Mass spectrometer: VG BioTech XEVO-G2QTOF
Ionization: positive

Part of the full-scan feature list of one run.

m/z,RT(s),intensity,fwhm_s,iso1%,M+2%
223.994,578,1.2e2,3,-,-
279.237,578,1.8e2,4,-,-
102.035,578,1.2e2,1,-,-
186.980,578,3.3e2,6,-,-
153.128,579,2.1e2,1,-,-
130.050,579,1.9e2,12,-,-
281.252,579,1.8e2,3,-,-
190.960,579,1.4e2,3,-,-
163.038,579,2.2e2,2,-,-
251.137,579,1.4e2,1,-,-
255.227,579,1.9e2,2,-,-
176.094,579,1.7e2,2,-,-
149.931,579,1.6e2,1,-,-
148.061,579,1.9e2,1,-,-
109.101,579,1.2e2,1,-,-
99.512,579,1.2e2,3,-,-
158.961,580,2.0e2,1,-,-
182.963,580,1.4e2,1,-,-
148.060,580,1.2e2,6,-,-
283.262,580,1.6e2,8,-,-
224.168,580,1.1e2,1,-,-
102.034,580,1.6e2,2,-,-
227.200,581,1.5e2,4,-,-
281.254,581,1.5e2,7,-,-
255.232,581,2.9e2,2,-,-
141.983,581,2.3e2,6,-,-
113.019,581,2.4e2,3,-,-
223.988,581,2.1e2,3,-,-
160.097,581,1.2e2,2,-,-
163.041,581,3.1e2,2,-,-
195.995,581,1.3e2,3,-,-
284.913,581,1.2e2,1,-,-
142.120,582,2.3e2,3,-,-
190.957,582,1.3e2,6,-,-
354.409,584,1.3e2,3,-,-
160.986,584,1.2e2,4,-,-
186.977,584,2.4e2,5,-,-
147.931,584,1.5e2,6,-,-
110.020,585,2.8e2,1,-,-
182.961,585,2.5e2,3,-,-
255.231,585,3.2e2,3,-,-
158.986,585,1.4e2,7,-,-
128.105,585,1.4e2,4,-,-
163.040,585,2.0e2,3,-,-
156.992,585,2.6e2,1,-,-
255.239,585,2.1e2,2,-,-
140.996,585,1.9e2,4,-,-
149.930,585,1.6e2,2,-,-
335.199,585,1.4e2,3,-,-
158.960,586,2.2e2,6,-,-
132.529,586,1.4e2,2,-,-
171.146,586,1.3e2,2,-,-
186.985,586,2.6e2,3,-,-
130.048,587,2.0e2,3,-,-
114.017,587,1.2e2,2,-,-
277.181,587,1.1e2,2,-,-
224.166,587,1.4e2,3,-,-
255.225,587,2.2e2,2,-,-
140.994,587,2.1e2,2,-,-
283.261,587,1.6e2,2,-,-
110.020,587,1.5e2,2,-,-
176.091,587,2.1e2,2,-,-
132.532,587,1.7e2,1,-,-
147.930,588,2.3e2,1,-,-
188.955,588,1.5e2,3,-,-
284.913,588,1.3e2,3,-,-
90.510,588,2.0e2,3,-,-
454.291,588,1.4e2,3,-,-
335.202,588,1.4e2,2,-,-
153.129,588,1.3e2,4,-,-
281.248,589,2.6e2,5,-,-
141.982,589,2.2e2,3,-,-
147.932,589,1.7e2,2,-,-
112.519,589,3.6e2,2,-,-
163.037,589,3.0e2,1,-,-
94.044,589,1.3e2,2,-,-
279.233,590,1.8e2,2,-,-
160.099,590,1.7e2,1,-,-
130.046,590,1.8e2,1,-,-
255.234,590,3.2e2,8,-,-
190.959,591,1.3e2,3,-,-
195.994,591,1.2e2,2,-,-
149.928,591,1.9e2,2,-,-
381.077,591,1.6e2,5,-,-
94.041,591,1.3e2,2,-,-
90.497,591,1.1e2,1,-,-
284.906,591,1.2e2,3,-,-
496.343,592,2.8e2,2,-,-
131.532,592,1.9e2,3,-,-
158.984,592,1.7e2,3,-,-
130.052,592,1.4e2,6,-,-
160.095,592,1.3e2,2,-,-
132.532,592,1.4e2,3,-,-
148.059,592,1.8e2,5,-,-
160.983,592,1.3e2,2,-,-
128.107,592,1.8e2,4,-,-
140.999,592,1.4e2,5,-,-
449.114,592,1.2e2,3,-,-
110.019,594,2.9e2,4,-,-
91.500,594,2.1e2,4,-,-
102.033,594,1.9e2,3,-,-
158.958,594,1.4e2,4,-,-
140.992,594,1.3e2,2,-,-
186.980,594,3.5e2,7,-,-
188.960,594,1.9e2,1,-,-
169.978,594,1.1e2,3,-,-
251.140,595,1.4e2,7,-,-
90.498,595,1.2e2,2,-,-
281.249,596,1.9e2,2,-,-
190.962,596,1.4e2,1,-,-
147.933,596,1.2e2,1,-,-
140.996,596,1.5e2,3,-,-
195.994,596,1.4e2,2,-,-
151.034,596,1.3e2,7,-,-
163.037,596,3.3e2,2,-,-
283.262,596,2.2e2,2,-,-
284.911,596,1.9e2,4,-,-
279.227,597,1.9e2,3,-,-
113.014,597,2.0e2,2,-,-
281.241,597,1.6e2,2,-,-
224.166,597,1.4e2,2,-,-
149.930,597,1.4e2,3,-,-
267.267,597,1.4e2,2,-,-
131.534,597,1.8e2,3,-,-
169.977,597,1.4e2,2,-,-
114.017,598,2.0e2,2,-,-
151.030,598,1.3e2,1,-,-
149.927,598,1.2e2,1,-,-
279.235,598,2.1e2,3,-,-
94.044,598,1.6e2,2,-,-
160.097,598,1.7e2,3,-,-
190.955,598,1.3e2,3,-,-
142.118,598,1.3e2,1,-,-
190.959,598,1.5e2,2,-,-
91.502,599,2.4e2,1,-,-
91.506,599,2.0e2,3,-,-
112.521,599,1.8e2,5,-,-
223.986,600,2.4e2,1,-,-
163.040,600,2.7e2,2,-,-
255.232,600,2.3e2,5,-,-
110.017,600,1.5e2,2,-,-
188.963,600,1.4e2,1,-,-
91.502,600,2.3e2,2,-,-
153.127,600,1.5e2,2,-,-
131.536,600,1.2e2,2,-,-
130.051,601,1.4e2,3,-,-
149.930,601,1.8e2,4,-,-
113.015,602,1.8e2,4,-,-
190.953,602,1.6e2,5,-,-
140.994,602,2.2e2,12,-,-
223.988,603,2.1e2,4,-,-
147.929,603,2.2e2,3,-,-
279.165,603,2.0e2,3,-,-
131.532,603,1.8e2,6,-,-
130.053,603,1.5e2,2,-,-
160.981,603,1.6e2,3,-,-
256.918,603,1.5e2,3,-,-
101.071,603,1.4e2,3,-,-
195.988,603,1.4e2,3,-,-
141.983,605,2.8e2,3,-,-
227.203,605,1.5e2,4,-,-
128.106,605,1.5e2,2,-,-
91.509,605,1.3e2,3,-,-
176.094,605,1.7e2,6,-,-
160.098,605,1.6e2,3,-,-
279.158,605,1.9e2,6,-,-
132.529,605,1.1e2,5,-,-
158.983,605,1.5e2,2,-,-
140.992,606,2.5e2,2,-,-
91.503,606,2.1e2,2,-,-
317.109,606,1.6e2,1,-,-
279.232,606,1.6e2,3,-,-
112.518,606,3.3e2,7,-,-
205.083,606,1.5e2,2,-,-
283.263,606,3.1e2,3,-,-
163.036,606,2.0e2,1,-,-
110.022,606,1.5e2,2,-,-
255.225,606,1.4e2,1,-,-
178.992,606,1.5e2,2,-,-
101.072,606,1.4e2,3,-,-
156.991,607,2.2e2,4,-,-
110.019,607,2.0e2,3,-,-
284.912,607,1.9e2,3,-,-
158.961,607,1.7e2,7,-,-
205.088,607,1.4e2,6,-,-
112.519,607,2.9e2,2,-,-
186.984,607,2.2e2,2,-,-
281.250,607,1.8e2,5,-,-
279.229,608,1.1e2,4,-,-
188.956,608,2.2e2,3,-,-
223.984,608,1.8e2,2,-,-
114.014,608,1.3e2,2,-,-
178.988,608,1.2e2,2,-,-
224.167,608,2.0e2,1,-,-
148.062,608,1.5e2,2,-,-
186.982,609,3.5e2,4,-,-
163.041,609,2.0e2,2,-,-
148.059,609,1.6e2,8,-,-
156.988,609,1.8e2,3,-,-
127.037,609,1.5e2,1,-,-
190.959,610,2.0e2,1,-,-
195.994,610,1.7e2,2,-,-
449.113,610,1.3e2,2,-,-
142.119,610,2.2e2,2,-,-
176.094,610,1.7e2,7,-,-
267.269,610,1.8e2,2,-,-
140.997,611,2.1e2,2,-,-
163.037,611,3.3e2,2,-,-
255.232,611,1.9e2,1,-,-
90.502,612,3.6e2,4,-,-
113.016,612,3.2e2,3,-,-
110.020,612,1.2e2,1,-,-
176.088,612,1.2e2,1,-,-
153.128,612,1.1e2,4,-,-
188.961,612,1.5e2,5,-,-
148.064,612,1.6e2,4,-,-
149.930,612,1.2e2,5,-,-
171.151,612,1.3e2,2,-,-
297.241,612,1.2e2,2,-,-
195.992,613,1.6e2,1,-,-
112.518,613,2.6e2,4,-,-
160.095,613,1.9e2,3,-,-
449.108,613,1.5e2,2,-,-
381.087,613,1.2e2,5,-,-
132.529,613,1.2e2,5,-,-
90.509,615,2.7e2,3,-,-
94.046,615,2.3e2,4,-,-
190.958,615,1.9e2,3,-,-
102.034,615,1.4e2,5,-,-
130.048,615,2.4e2,6,-,-
110.018,615,2.2e2,3,-,-
156.990,615,2.0e2,4,-,-
281.242,616,1.5e2,4,-,-
128.107,616,1.3e2,7,-,-
255.228,616,1.1e2,3,-,-
163.042,616,2.0e2,5,-,-
112.522,616,1.5e2,2,-,-
184.991,616,3.5e2,2,21,-
171.147,616,1.8e2,3,-,-
267.267,616,1.5e2,4,-,-
149.930,616,1.3e2,6,-,-
188.957,616,1.2e2,2,-,-
138.053,616,1.1e2,2,-,-
182.965,616,1.3e2,2,-,-
131.532,617,2.6e2,2,-,-
110.021,617,1.7e2,2,-,-
284.916,617,1.6e2,1,-,-
268.087,617,1.4e2,3,-,-
255.233,617,2.6e2,1,-,-
163.034,617,2.4e2,2,-,-
321.222,617,1.5e2,1,-,-
101.072,617,1.4e2,4,-,-
91.506,617,1.8e2,3,-,-
286.910,617,1.3e2,2,-,-
449.108,617,1.6e2,2,-,-
149.021,617,1.5e2,2,-,-
284.262,617,1.4e2,4,-,-
147.930,618,1.7e2,1,-,-
223.990,618,2.3e2,4,-,-
128.104,618,1.1e2,3,-,-
110.017,618,1.3e2,4,-,-
321.216,618,1.7e2,1,-,-
339.153,618,1.2e2,1,-,-
158.984,618,1.2e2,2,-,-
381.083,619,2.0e2,5,-,-
156.990,619,1.9e2,1,-,-
171.151,619,1.5e2,2,-,-
224.165,619,2.4e2,3,-,-
297.243,619,2.0e2,3,-,-
286.907,619,1.7e2,2,-,-
158.958,619,1.5e2,3,-,-
190.954,620,1.5e2,3,-,-
255.235,620,1.4e2,2,-,-
449.102,620,1.4e2,2,-,-
281.248,620,1.4e2,3,-,-
195.991,620,1.3e2,3,-,-
186.981,620,3.4e2,4,-,-
279.239,620,1.7e2,2,-,-
130.159,620,1.3e2,2,-,-
240.161,620,1.1e2,3,-,-
85.077,620,1.1e2,4,-,-
188.956,620,1.8e2,4,-,-
284.910,620,1.7e2,2,-,-
355.104,620,1.2e2,2,-,-
148.060,621,1.9e2,9,-,-
176.089,621,1.6e2,7,-,-
327.253,621,1.2e2,2,-,-
130.049,621,2.3e2,10,-,-
224.169,621,1.5e2,2,-,-
190.958,621,1.2e2,3,-,-
171.150,621,1.5e2,3,-,-
160.983,621,1.4e2,1,-,-
141.984,622,2.9e2,1,-,-
148.063,622,2.0e2,2,-,-
648.215,622,1.3e2,3,-,-
176.095,622,1.2e2,2,-,-
186.984,622,1.8e2,1,-,-
104.108,622,1.2e2,2,-,-
295.225,622,1.2e2,6,-,-
142.122,623,3.4e2,3,-,-
94.044,623,2.3e2,3,-,-
182.963,623,1.8e2,6,-,-
178.994,623,1.3e2,4,-,-
165.984,623,1.8e2,4,-,-
281.250,623,1.2e2,3,-,-
140.992,624,2.6e2,3,-,-
101.071,624,1.7e2,3,-,-
141.984,624,2.4e2,4,-,-
142.119,624,2.3e2,2,-,-
156.987,624,1.6e2,3,-,-
132.531,624,1.3e2,3,-,-
174.956,624,1.2e2,3,-,-
251.143,625,1.2e2,3,-,-
151.034,626,1.1e2,3,-,-
91.503,626,2.6e2,2,-,-
195.991,626,1.8e2,4,-,-
149.023,626,1.4e2,9,-,-
94.046,626,1.3e2,3,-,-
355.099,626,1.3e2,5,-,-
267.268,627,2.2e2,5,-,-
158.987,627,1.1e2,2,-,-
297.235,627,1.1e2,3,-,-
267.264,627,1.3e2,5,-,-
156.990,628,2.4e2,1,-,-
141.986,628,2.4e2,3,-,-
140.995,628,2.1e2,3,-,-
110.021,628,1.6e2,12,-,-
178.988,628,1.5e2,3,-,-
301.215,628,3.4e2,3,-,-
173.133,628,3.2e2,4,-,-
279.229,628,1.6e2,2,-,-
171.148,628,1.2e2,2,-,-
165.978,628,1.2e2,2,-,-
99.512,628,1.9e2,1,-,-
114.015,628,1.1e2,6,-,-
148.061,628,2.0e2,3,-,-
190.960,628,1.7e2,2,-,-
188.962,628,1.2e2,3,-,-
138.057,628,1.2e2,2,-,-
255.207,629,2.2e2,2,-,-
143.960,629,1.1e2,2,-,-
101.070,629,2.2e2,3,-,-
188.957,629,2.0e2,3,-,-
297.241,629,1.4e2,3,-,-
182.964,629,1.9e2,2,-,-
186.981,629,3.3e2,7,-,-
156.993,629,2.2e2,1,-,-
85.075,629,1.5e2,5,-,-
149.931,629,1.3e2,1,-,-
195.996,630,1.2e2,5,-,-
301.218,630,2.0e2,2,-,-
255.212,630,1.3e2,2,-,-
130.050,631,2.1e2,1,-,-
178.994,631,1.1e2,1,-,-
182.960,631,1.7e2,1,-,-
132.530,631,1.4e2,4,-,-
171.150,632,1.4e2,1,-,-
153.136,632,1.3e2,2,-,-
173.135,632,2.0e2,1,-,-
91.503,632,3.1e2,5,-,-
173.129,632,1.4e2,2,-,-
284.912,632,2.3e2,2,-,-
140.995,632,2.1e2,7,-,-
130.050,633,2.9e2,2,-,-
156.989,633,1.8e2,2,-,-
267.271,633,2.1e2,2,-,-
99.511,633,1.3e2,2,-,-
190.954,633,1.1e2,4,-,-
147.931,633,2.1e2,2,-,-
188.954,633,1.7e2,3,-,-
449.109,634,1.7e2,3,-,-
148.061,634,1.1e2,3,-,-
156.991,634,2.0e2,5,-,-
85.074,634,1.6e2,3,-,-
178.996,636,1.2e2,2,-,-
165.983,636,1.3e2,2,-,-
171.144,636,1.2e2,3,-,-
182.961,636,2.2e2,6,-,-
279.235,637,1.3e2,6,-,-
256.916,637,1.2e2,4,-,-
142.121,637,2.6e2,4,-,-
281.246,637,1.7e2,8,-,-
131.533,637,3.3e2,3,-,-
188.958,637,1.6e2,1,-,-
186.984,637,3.4e2,1,-,-
141.987,637,1.9e2,3,-,-
178.990,637,1.8e2,4,-,-
186.981,638,3.1e2,5,-,-
141.983,638,2.4e2,2,-,-
227.203,638,1.4e2,2,-,-
255.229,638,1.7e2,6,-,-
142.986,638,1.2e2,1,-,-
284.266,638,2.0e2,3,-,-
188.954,638,1.2e2,1,-,-
284.910,639,2.4e2,7,-,-
160.984,639,1.9e2,1,-,-
101.071,639,1.4e2,5,-,-
267.268,639,2.5e2,1,-,-
171.149,639,2.3e2,2,-,-
297.239,639,1.2e2,2,-,-
